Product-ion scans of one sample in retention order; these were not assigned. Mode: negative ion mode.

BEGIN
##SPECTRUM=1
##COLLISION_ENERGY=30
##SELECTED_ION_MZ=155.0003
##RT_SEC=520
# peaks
72.9916; 100%
94.9790; 8%
133.8520; 8%
END

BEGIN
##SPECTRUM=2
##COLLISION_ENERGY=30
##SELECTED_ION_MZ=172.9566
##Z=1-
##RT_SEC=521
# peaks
154.9458; 100%
172.9565; 20%
END

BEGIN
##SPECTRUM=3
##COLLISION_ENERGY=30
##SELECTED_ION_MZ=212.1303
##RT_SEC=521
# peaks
92.0490; 34%
134.0268; 6%
136.0420; 24%
141.0000; 35%
146.0959; 46%
148.1116; 100%
156.0109; 25%
END

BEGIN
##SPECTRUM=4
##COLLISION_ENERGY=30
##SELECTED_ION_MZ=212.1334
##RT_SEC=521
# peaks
92.0490; 31%
134.0265; 6%
136.0422; 29%
140.9999; 33%
146.0960; 49%
148.1116; 100%
156.0110; 25%
END

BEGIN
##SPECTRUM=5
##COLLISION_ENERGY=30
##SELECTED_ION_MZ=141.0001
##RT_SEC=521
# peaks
72.8857; 100%
END

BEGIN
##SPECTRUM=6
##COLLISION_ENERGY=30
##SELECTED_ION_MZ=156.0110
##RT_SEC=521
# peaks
78.9717; 1%
79.9795; 2%
92.0490; 45%
126.1448; 1%
140.0401; 1%
156.0110; 100%
END

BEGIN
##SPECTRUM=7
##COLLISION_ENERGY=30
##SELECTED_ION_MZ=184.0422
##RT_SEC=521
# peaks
76.9683; 6%
77.9555; 1%
94.9789; 2%
166.0315; 9%
166.0866; 1%
182.0265; 1%
184.0421; 100%
END

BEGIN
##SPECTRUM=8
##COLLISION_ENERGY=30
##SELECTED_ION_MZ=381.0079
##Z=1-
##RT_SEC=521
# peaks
90.9931; 3%
174.9909; 13%
201.0805; 5%
217.0021; 100%
217.0279; 3%
217.0389; 10%
END

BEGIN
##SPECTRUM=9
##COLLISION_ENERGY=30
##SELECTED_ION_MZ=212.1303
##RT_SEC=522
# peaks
92.0490; 33%
136.0422; 24%
141.0000; 38%
146.0959; 49%
148.1116; 100%
156.0112; 25%
END

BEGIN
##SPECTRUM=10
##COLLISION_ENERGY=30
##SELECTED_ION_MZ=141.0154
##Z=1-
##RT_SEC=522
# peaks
88.5848; 99%
99.4009; 100%
101.4216; 99%
END

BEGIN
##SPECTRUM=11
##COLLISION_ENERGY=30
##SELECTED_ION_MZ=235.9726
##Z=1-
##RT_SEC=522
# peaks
108.0766; 13%
191.9822; 100%
192.1146; 14%
199.8586; 19%
208.9507; 23%
215.9119; 19%
217.9108; 19%
235.9742; 56%
END

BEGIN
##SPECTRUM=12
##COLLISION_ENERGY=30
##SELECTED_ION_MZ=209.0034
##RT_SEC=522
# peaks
76.9686; 8%
84.9893; 7%
99.0046; 4%
126.9997; 100%
141.0153; 23%
172.9562; 6%
191.0547; 7%
202.9196; 5%
END

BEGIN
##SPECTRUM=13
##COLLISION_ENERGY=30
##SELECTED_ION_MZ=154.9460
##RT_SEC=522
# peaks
72.9916; 11%
119.8971; 1%
154.9459; 100%
END

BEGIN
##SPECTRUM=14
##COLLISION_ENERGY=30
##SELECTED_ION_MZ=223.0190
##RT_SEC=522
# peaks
99.0051; 5%
141.0154; 100%
141.0524; 3%
END

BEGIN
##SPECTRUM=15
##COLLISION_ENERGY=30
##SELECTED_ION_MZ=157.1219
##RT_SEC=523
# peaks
75.0075; 18%
89.0227; 4%
93.0525; 9%
96.9748; 3%
98.9377; 26%
113.0956; 5%
113.9247; 76%
121.8623; 2%
157.1219; 100%
END

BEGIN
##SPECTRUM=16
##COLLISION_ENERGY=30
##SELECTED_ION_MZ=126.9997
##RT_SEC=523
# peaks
76.8297; 90%
83.5039; 96%
93.2382; 89%
98.1828; 84%
124.5842; 100%
END

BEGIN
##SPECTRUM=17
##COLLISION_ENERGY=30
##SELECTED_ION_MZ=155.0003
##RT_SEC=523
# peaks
71.0247; 9%
72.9915; 100%
73.0280; 12%
END

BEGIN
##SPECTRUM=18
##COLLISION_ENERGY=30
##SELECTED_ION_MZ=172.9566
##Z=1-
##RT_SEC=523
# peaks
76.9684; 2%
154.9459; 100%
172.9565; 19%
END

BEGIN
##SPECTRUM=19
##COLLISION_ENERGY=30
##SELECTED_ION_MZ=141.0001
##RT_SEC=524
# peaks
75.8376; 94%
81.0573; 85%
108.4206; 100%
END

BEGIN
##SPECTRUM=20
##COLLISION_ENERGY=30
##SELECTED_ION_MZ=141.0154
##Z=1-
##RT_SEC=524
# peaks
87.3963; 82%
105.2484; 91%
141.0173; 100%
END

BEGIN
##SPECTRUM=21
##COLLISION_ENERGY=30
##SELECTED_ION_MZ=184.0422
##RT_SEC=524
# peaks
76.9685; 5%
78.9842; 1%
94.9789; 2%
114.9204; 1%
143.9230; 1%
166.0316; 10%
182.0257; 1%
184.0421; 100%
END

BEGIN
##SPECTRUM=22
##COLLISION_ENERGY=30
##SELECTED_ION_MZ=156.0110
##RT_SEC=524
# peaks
78.9717; 3%
79.9795; 2%
92.0490; 41%
150.0497; 1%
156.0110; 100%
END

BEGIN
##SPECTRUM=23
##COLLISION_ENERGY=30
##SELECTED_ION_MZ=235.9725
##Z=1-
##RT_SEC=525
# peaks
73.0195; 12%
93.0933; 14%
138.8262; 12%
175.8902; 14%
191.9815; 100%
201.0637; 15%
201.0833; 18%
202.0964; 12%
208.9493; 60%
217.9087; 23%
235.9723; 47%
END

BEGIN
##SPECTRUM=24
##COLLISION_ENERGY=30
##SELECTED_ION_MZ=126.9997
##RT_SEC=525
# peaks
84.4591; 93%
119.1827; 100%
END

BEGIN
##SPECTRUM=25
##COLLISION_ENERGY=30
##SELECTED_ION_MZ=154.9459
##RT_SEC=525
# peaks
72.9915; 14%
73.0279; 2%
94.1009; 1%
115.9631; 1%
123.0565; 1%
154.9458; 100%
END

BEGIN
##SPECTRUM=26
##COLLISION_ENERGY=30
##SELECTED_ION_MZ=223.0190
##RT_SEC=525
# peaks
99.0051; 5%
141.0154; 100%
141.0513; 3%
END

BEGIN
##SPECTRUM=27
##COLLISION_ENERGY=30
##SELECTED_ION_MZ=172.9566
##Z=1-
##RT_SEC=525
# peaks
154.9459; 100%
172.9566; 20%
END

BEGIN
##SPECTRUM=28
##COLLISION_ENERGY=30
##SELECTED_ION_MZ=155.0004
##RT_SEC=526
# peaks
72.9915; 100%
73.0279; 12%
END

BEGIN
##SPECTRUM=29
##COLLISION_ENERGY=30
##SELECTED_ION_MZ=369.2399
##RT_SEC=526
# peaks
197.8182; 100%
197.8384; 52%
199.0342; 28%
214.7986; 28%
304.1959; 30%
END

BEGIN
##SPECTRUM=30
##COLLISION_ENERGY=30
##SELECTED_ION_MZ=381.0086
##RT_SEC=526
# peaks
79.8937; 2%
174.9908; 14%
217.0020; 100%
217.0388; 11%
302.8158; 3%
334.8477; 2%
359.8703; 2%
END

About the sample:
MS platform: Thermo Q Exactive Plus Orbitrap
Preparation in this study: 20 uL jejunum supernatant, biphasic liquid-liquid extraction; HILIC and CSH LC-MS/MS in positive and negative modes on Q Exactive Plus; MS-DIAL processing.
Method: CSH, negative mode
Run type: pooled QC
Sample: material: Jejunum
Title: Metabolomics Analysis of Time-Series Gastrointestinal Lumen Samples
